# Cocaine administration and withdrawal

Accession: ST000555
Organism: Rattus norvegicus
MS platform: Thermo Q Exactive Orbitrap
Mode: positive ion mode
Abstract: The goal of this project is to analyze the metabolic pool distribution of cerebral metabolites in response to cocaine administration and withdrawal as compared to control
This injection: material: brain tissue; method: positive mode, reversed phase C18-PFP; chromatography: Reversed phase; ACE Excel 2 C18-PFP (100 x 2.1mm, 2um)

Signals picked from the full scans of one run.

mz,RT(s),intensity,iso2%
524.8,237,6.1e4,-
305.1,237,5.3e4,-
694.6,237,5.1e4,-
835.3,237,5.0e4,-
219.3,237,4.2e4,-
225.1,237,4.2e4,-
516.2,237,4.1e4,-
822.1,237,4.0e4,-
536.3,237,4.0e4,-
813.9,237,4.0e4,-
855.3,237,3.4e4,-
987.8,237,3.2e4,-
832.0,237,2.8e4,-
762.8,237,2.8e4,-
772.8,237,3.5e4,-
770.2,237,3.1e4,-
830.3,237,2.9e4,-
890.2,237,2.9e4,-
242.0,238,3.9e4,-
95.1,238,4.6e4,-
877.8,239,3.2e4,-
547.0,239,7.2e4,-
298.2,239,5.6e4,-
299.2,239,3.7e4,-
882.3,239,2.8e4,-
934.1,239,2.8e4,-
961.7,240,4.1e4,-
872.9,240,2.8e4,-
926.3,240,2.8e4,-
768.2,240,9.6e4,-
773.9,240,8.9e4,-
775.8,240,7.0e4,-
789.0,240,5.5e4,-
786.6,240,4.6e4,-
785.8,240,4.3e4,-
782.9,240,3.3e4,-
964.2,241,2.9e4,-
334.1,241,2.8e4,-
569.0,241,7.4e4,-
579.9,241,6.1e4,-
560.5,241,5.2e4,-
936.6,241,4.5e4,-
969.5,241,2.8e4,-
957.6,241,8.2e4,-
526.2,241,5.6e4,-
956.9,241,4.8e4,-
391.1,241,4.5e4,-
969.9,241,3.1e4,-
329.7,241,2.7e4,-
881.7,241,2.7e4,-
952.1,242,5.4e4,-
973.2,242,3.5e4,-
952.7,242,4.2e4,-
764.3,242,3.7e4,-
119.1,243,5.9e4,-
917.6,243,3.6e4,-
816.2,243,3.2e4,-
590.6,243,4.5e4,-
407.5,243,4.3e4,-
592.4,243,4.3e4,-
992.5,243,3.2e4,-
934.6,243,3.1e4,-
602.3,243,3.1e4,-
241.1,243,2.8e4,-
591.0,243,6.0e4,-
582.3,243,4.9e4,-
996.9,243,4.0e4,-
939.9,243,3.7e4,-
601.7,243,2.8e4,-
161.1,244,8.8e4,-
129.2,244,8.0e4,-
907.4,244,7.0e4,-
300.3,244,5.6e4,-
301.3,244,3.1e4,-
622.1,245,7.1e4,-
621.4,245,1.2e5,-
420.4,245,8.4e4,-
194.2,245,6.5e4,-
848.9,245,4.6e4,-
326.1,245,4.0e4,-
331.2,245,3.9e4,-
825.9,245,3.7e4,-
422.0,245,3.3e4,-
187.0,246,9.6e4,-
612.8,246,4.5e4,-
859.0,246,3.7e4,-
824.7,246,3.3e4,-
304.1,246,3.1e4,-
819.1,246,3.1e4,-
854.0,246,3.0e4,-
861.3,246,2.8e4,-
916.0,246,2.8e4,-
897.6,246,2.8e4,-
916.8,246,5.3e4,-
750.8,246,4.9e4,-
887.7,246,3.4e4,-
278.1,246,2.9e4,-
854.4,246,2.9e4,-
876.7,246,2.8e4,-
864.8,246,2.8e4,-
975.4,246,9.3e4,23
855.6,246,5.4e4,-
927.6,246,5.2e4,-
912.8,246,4.3e4,-
930.3,246,4.3e4,-
883.8,246,3.6e4,-
956.5,246,3.6e4,-
861.9,246,3.5e4,-
984.3,246,3.5e4,-
823.3,246,3.4e4,-
977.0,246,3.2e4,-
946.5,246,3.1e4,-
851.3,246,2.9e4,-
881.8,246,2.9e4,-
435.1,247,1.1e5,-
989.1,247,8.1e4,-
981.8,247,8.0e4,-
644.2,247,7.6e4,-
848.3,247,7.5e4,-
981.2,247,6.7e4,-
813.0,247,6.4e4,-
745.5,247,5.5e4,-
926.9,247,5.4e4,-
894.6,247,5.3e4,-
920.9,247,5.2e4,-
832.0,247,5.1e4,-
858.2,247,4.8e4,-
635.0,247,4.8e4,-
820.5,247,4.3e4,-
914.5,247,4.3e4,-
901.8,247,3.7e4,-
881.2,247,3.7e4,-
645.8,247,3.3e4,-
992.0,247,3.2e4,-
429.4,247,3.1e4,-
994.8,247,3.1e4,-
906.1,247,2.9e4,-
877.8,247,2.8e4,-
893.2,247,2.8e4,-
418.1,247,2.8e4,-
643.6,247,1.1e5,-
873.6,247,8.6e4,-
426.3,247,6.1e4,-
813.6,247,4.6e4,-
879.8,247,4.3e4,-
926.1,247,3.9e4,-
921.4,247,3.0e4,-
935.4,247,3.0e4,-
423.7,247,2.9e4,-
730.0,248,3.6e4,-
875.9,248,3.5e4,-
892.3,248,3.3e4,-
735.4,248,3.1e4,-
451.5,249,8.7e4,-
346.2,249,5.2e4,-
315.1,249,5.1e4,-
942.5,249,4.9e4,-
444.1,249,4.9e4,-
206.2,249,4.8e4,-
432.6,249,4.4e4,-
656.9,249,4.0e4,-
438.5,249,3.9e4,-
299.2,249,3.8e4,-
445.1,249,3.0e4,-
648.4,249,3.0e4,-
891.2,249,2.9e4,-
298.2,249,4.3e4,-
450.4,249,4.3e4,-
316.1,249,4.0e4,-
900.5,249,3.0e4,-
995.7,250,7.0e4,-
963.0,250,2.9e4,-
224.1,250,6.3e4,-
688.1,250,6.1e4,-
823.7,250,5.8e4,-
814.1,250,5.7e4,-
996.3,250,5.6e4,-
826.9,250,5.6e4,-
466.1,250,5.4e4,-
941.9,250,5.2e4,-
884.6,250,4.6e4,-
133.2,250,4.1e4,-
825.5,250,4.1e4,-
453.1,250,4.1e4,-
954.9,250,3.7e4,-
891.8,250,3.3e4,-
969.5,250,3.2e4,-
844.9,250,3.1e4,-
960.6,250,3.0e4,-
841.0,250,3.0e4,-
678.8,250,2.9e4,-
687.4,250,7.4e4,-
447.4,250,5.1e4,-
824.2,250,4.9e4,-
938.9,250,4.5e4,-
458.6,250,3.0e4,-
811.9,251,1.0e5,-
927.9,251,8.0e4,-
947.6,251,5.3e4,-
885.4,251,4.7e4,-
